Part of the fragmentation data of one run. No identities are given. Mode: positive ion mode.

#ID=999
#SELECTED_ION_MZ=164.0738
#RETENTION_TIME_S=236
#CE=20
Ion m/z & norm. int. \\
100.0756 & 100.0 \\

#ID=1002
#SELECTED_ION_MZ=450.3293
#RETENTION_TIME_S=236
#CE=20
Ion m/z & norm. int. \\
448.3020 & 14.3 \\
432.3098 & 13.2 \\
415.3052 & 25.4 \\
414.2999 & 74.9 \\
413.2864 & 39.8 \\
412.2843 & 100.0 \\
339.2652 & 11.2 \\
337.2519 & 19.2 \\
319.2426 & 9.9 \\
76.0387 & 15.6 \\

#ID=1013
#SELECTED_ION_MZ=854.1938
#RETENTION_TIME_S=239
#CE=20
Ion m/z & norm. int. \\
578.5215 & 28.7 \\
577.5160 & 63.7 \\
576.5059 & 44.6 \\
575.5021 & 100.0 \\
191.1275 & 31.6 \\
177.1132 & 32.4 \\
159.1393 & 24.6 \\
147.1023 & 26.8 \\
133.0862 & 39.1 \\
103.0750 & 57.1 \\
101.0963 & 24.3 \\
89.0593 & 60.3 \\

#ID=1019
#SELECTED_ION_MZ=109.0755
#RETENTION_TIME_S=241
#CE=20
Ion m/z & norm. int. \\
109.0765 & 100.0 \\

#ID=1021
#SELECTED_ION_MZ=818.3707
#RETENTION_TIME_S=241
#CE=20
Ion m/z & norm. int. \\
205.1417 & 36.5 \\
191.1259 & 43.9 \\
177.1125 & 28.2 \\
147.1026 & 66.5 \\
145.1234 & 29.9 \\
133.0868 & 96.5 \\
103.0756 & 41.6 \\
101.0964 & 28.8 \\
89.0599 & 100.0 \\
87.0800 & 33.1 \\

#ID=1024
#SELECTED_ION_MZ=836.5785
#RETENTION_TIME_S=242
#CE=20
Ion m/z & norm. int. \\
191.1294 & 23.8 \\
177.1126 & 30.9 \\
147.1016 & 49.8 \\
145.1217 & 22.0 \\
133.0861 & 94.3 \\
117.0915 & 28.8 \\
103.0753 & 38.5 \\
89.0596 & 100.0 \\
87.0809 & 22.2 \\

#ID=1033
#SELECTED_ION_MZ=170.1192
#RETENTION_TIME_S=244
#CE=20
Ion m/z & norm. int. \\
123.0932 & 100.0 \\

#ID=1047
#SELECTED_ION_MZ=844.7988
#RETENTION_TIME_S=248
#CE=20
Ion m/z & norm. int. \\
191.1286 & 42.6 \\
177.1133 & 42.0 \\
147.1013 & 43.0 \\
133.0868 & 81.4 \\
117.0912 & 33.2 \\
103.0764 & 65.7 \\
101.0597 & 32.5 \\
89.0599 & 100.0 \\

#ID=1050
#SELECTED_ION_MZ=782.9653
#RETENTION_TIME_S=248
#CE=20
Ion m/z & norm. int. \\
780.7479 & 12.8 \\
780.5485 & 18.6 \\
235.1544 & 12.7 \\
191.1281 & 21.9 \\
184.0728 & 74.4 \\
177.1118 & 24.9 \\
161.1189 & 14.2 \\
147.1016 & 30.3 \\
133.0865 & 56.7 \\
129.0927 & 14.1 \\
103.0750 & 39.4 \\
101.0959 & 17.2 \\
89.0601 & 100.0 \\
87.0802 & 15.9 \\

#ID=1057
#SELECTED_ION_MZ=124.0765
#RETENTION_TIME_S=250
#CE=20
Ion m/z & norm. int. \\
124.0771 & 100.0 \\
122.0964 & 85.3 \\
84.0452 & 69.6 \\

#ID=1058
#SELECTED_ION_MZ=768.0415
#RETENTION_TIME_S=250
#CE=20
Ion m/z & norm. int. \\
191.1282 & 34.0 \\
177.1117 & 20.4 \\
147.1017 & 36.1 \\
133.0864 & 57.0 \\
117.0914 & 19.1 \\
103.0754 & 58.7 \\
101.0957 & 28.7 \\
101.0601 & 14.5 \\
89.0592 & 100.0 \\
87.0803 & 24.8 \\
73.0638 & 15.4 \\

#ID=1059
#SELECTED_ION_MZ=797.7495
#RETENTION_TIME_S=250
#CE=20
Ion m/z & norm. int. \\
346.1233 & 18.2 \\
191.1279 & 18.4 \\
147.1020 & 36.7 \\
145.1231 & 24.3 \\
133.0867 & 55.3 \\
129.0911 & 18.5 \\
103.0752 & 37.0 \\
101.0952 & 15.9 \\
101.0602 & 19.0 \\
89.0592 & 100.0 \\
73.0647 & 17.1 \\

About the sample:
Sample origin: Homo sapiens
Instrument: Bruker Impact II QqTOF
Sample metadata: method: HILIC; SeQuant ZIC-pHILIC Column; Bruker Impact II QqTOF; clinical group: compensated NAFLD-related cirrhosis; material: serum; chromatography: HILIC; SeQuant ZIC-pHILIC Column
Dataset: Cirrhosis-related metabolomics study
